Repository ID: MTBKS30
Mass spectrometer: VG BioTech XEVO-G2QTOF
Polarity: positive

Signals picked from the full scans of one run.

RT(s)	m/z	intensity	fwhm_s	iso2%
394	135.080	1.4e2	4	-
394	277.211	3.1e2	9	-
394	444.323	2.3e2	7	-
394	147.116	1.6e2	9	-
394	525.223	3.1e2	8	-
394	311.227	1.7e2	6	-
394	169.978	1.3e2	6	-
395	936.383	1.5e2	4	-
396	454.260	3.5e2	5	-
396	662.248	2.5e2	4	-
396	509.230	1.6e2	7	-
396	295.223	1.6e2	4	-
397	287.238	5.1e2	5	-
397	285.184	3.2e2	3	-
397	366.150	1.9e2	3	-
397	167.141	1.2e2	5	-
397	158.961	5.3e2	21	-
397	231.050	2.0e2	1	-
397	186.958	1.5e2	3	-
397	269.193	3.2e2	4	-
397	130.006	2.6e2	6	-
397	447.213	2.5e2	2	-
397	455.272	2.4e2	3	-
397	415.226	2.3e2	3	-
397	153.129	2.2e2	8	-
397	339.108	2.2e2	8	-
397	142.122	1.8e2	10	-
397	624.271	1.7e2	2	-
397	466.226	1.7e2	1	-
397	188.956	1.6e2	4	-
397	580.298	1.4e2	1	-
397	161.131	1.4e2	8	-
397	147.931	1.3e2	20	-
397	588.333	1.3e2	3	-
397	112.518	1.3e2	7	-
397	369.237	1.2e2	2	-
397	112.017	4.9e2	9	-
397	265.161	3.8e2	1	-
397	224.165	3.5e2	32	-
397	365.134	2.8e2	5	-
397	423.275	2.7e2	6	-
397	487.261	1.6e2	3	-
397	149.930	1.5e2	3	-
397	183.138	1.5e2	10	-
397	493.193	1.5e2	1	-
397	253.183	1.4e2	6	-
398	110.020	2.7e2	16	-
398	437.247	1.5e2	2	-
398	295.207	1.4e2	2	-
398	767.387	1.3e2	2	-
398	158.003	5.6e2	6	-
398	365.150	3.6e2	2	-
398	527.251	2.4e2	4	-
398	268.178	2.0e2	3	-
398	130.050	1.5e2	5	-
398	186.952	1.2e2	2	-
398	535.229	1.7e2	3	-
398	201.164	3.2e2	9	-
398	153.124	1.9e2	2	-
398	121.064	1.3e2	5	-
399	553.228	3.1e2	3	-
399	514.312	2.4e2	2	-
399	221.187	1.8e2	2	-
399	293.189	6.7e2	3	-
399	436.260	4.9e2	2	-
399	567.219	2.2e2	2	-
399	127.039	1.9e2	3	-
399	303.238	1.6e2	2	-
399	259.207	5.0e2	4	-
399	486.291	2.7e2	3	-
399	369.244	2.2e2	2	-
399	507.221	2.1e2	3	-
400	514.319	4.3e2	1	-
400	552.235	4.0e2	2	-
400	486.275	2.2e2	3	-
400	128.950	2.1e2	10	-
400	534.332	1.8e2	3	-
400	284.177	1.6e2	3	-
400	135.113	1.5e2	3	-
400	624.279	1.5e2	12	-
400	588.336	1.4e2	8	-
400	173.135	1.3e2	2	-
400	177.054	3.3e2	6	-
400	609.268	3.3e2	2	-
400	351.235	2.0e2	4	-
400	569.237	1.5e2	3	-
400	215.179	1.2e2	3	-
400	417.235	2.0e2	5	-
400	553.251	2.0e2	2	-
400	217.203	1.7e2	3	-
400	187.148	1.4e2	3	-
400	528.240	1.3e2	6	-
401	217.193	7.5e2	3	-
401	381.139	2.7e2	3	-
401	301.209	2.3e2	1	-
401	261.221	2.2e2	7	-
401	149.133	1.5e2	12	-
401	575.265	2.3e2	2	-
401	109.101	1.7e2	17	-
402	525.225	4.2e2	2	-
402	287.235	4.2e2	3	-
402	184.985	2.4e2	13	-
402	443.309	2.4e2	6	-
402	503.261	1.6e2	10	-
402	175.149	1.5e2	16	-
402	255.211	8.4e2	8	-
402	109.029	1.2e2	6	-
404	789.330	4.2e2	7	-
406	203.176	4.6e2	8	-
406	290.092	2.1e2	9	-
406	139.987	2.0e2	15	-
407	249.060	3.8e2	7	-
407	231.052	3.2e2	8	-
407	127.041	3.1e2	6	-
407	147.117	2.4e2	13	-
407	90.506	1.6e2	7	-
408	551.282	1.7e2	11	-
408	149.930	1.5e2	15	-
408	197.097	1.3e2	12	-
409	523.219	2.4e2	8	-
409	511.236	2.0e2	10	-
410	488.298	7.0e2	4	-
410	419.258	4.5e2	4	-
410	417.245	2.8e2	10	-
410	251.176	2.6e2	4	-
411	436.254	3.6e2	10	-
411	506.307	2.8e2	13	-
411	249.161	2.1e2	5	-
411	407.294	5.6e2	7	-
411	751.388	5.5e2	9	-
411	959.552	4.4e2	14	-
414	939.522	7.0e2	6	-
414	530.314	5.9e2	8	-
414	990.565	5.4e2	8	-
414	267.133	5.3e2	10	-
414	518.309	3.8e2	6	-
414	151.076	2.8e2	9	-
414	509.252	2.7e2	7	-
414	1004.589	2.3e2	6	-
414	155.084	1.5e2	14	-
415	173.096	8.6e2	7	-
415	304.120	6.6e2	7	-
415	995.506	6.5e2	7	-
415	282.607	4.7e2	10	-
415	571.338	3.3e2	10	-
415	529.247	2.1e2	6	-
415	1015.506	1.6e2	10	-
415	991.525	1.6e2	6	-
417	1019.606	3.1e2	11	-
417	1013.464	2.4e2	12	-
417	416.236	2.3e2	13	-
418	957.546	1.7e2	15	-
418	592.346	1.6e2	10	-
418	719.309	1.2e2	11	-
421	995.488	5.8e2	6	-
421	285.180	2.0e2	7	-
421	188.958	1.4e2	11	-
422	958.561	7.3e2	3	-
422	509.224	5.8e2	7	-
422	454.264	5.6e2	5	-
422	489.285	1.8e2	6	-
422	158.003	5.2e2	9	-
422	268.173	4.8e2	6	-
422	533.220	3.5e2	3	-
422	102.013	1.9e2	9	-
422	533.334	1.7e2	5	-
422	113.016	1.7e2	27	-
422	269.181	1.7e2	5	-
422	510.219	1.6e2	4	-
422	167.141	1.4e2	7	-
423	365.141	2.9e2	3	-
423	184.984	2.8e2	9	-
423	153.126	1.5e2	12	-
424	405.280	2.9e2	7	-
424	443.323	2.8e2	4	-
424	224.169	2.1e2	8	-
424	158.001	5.7e2	8	-
424	675.257	5.0e2	3	-
424	509.237	3.6e2	1	-
424	485.247	2.3e2	1	-
424	530.312	1.9e2	10	-
425	224.159	4.0e2	1	-
425	443.314	3.4e2	6	-
425	529.265	2.7e2	5	-
425	567.211	1.8e2	3	-
425	546.299	1.6e2	1	-
425	532.347	1.6e2	3	-
425	293.208	1.5e2	4	-
425	110.019	2.7e2	7	-
425	493.243	1.9e2	5	-
425	147.930	1.7e2	4	-
425	303.233	1.4e2	4	-
425	451.255	4.0e2	5	-
425	130.050	1.3e2	8	-
426	529.253	5.2e2	5	-
426	130.008	3.2e2	22	-
426	532.340	2.0e2	8	-
426	493.233	1.9e2	6	-
426	128.949	1.2e2	11	-
426	449.232	7.0e2	7	-
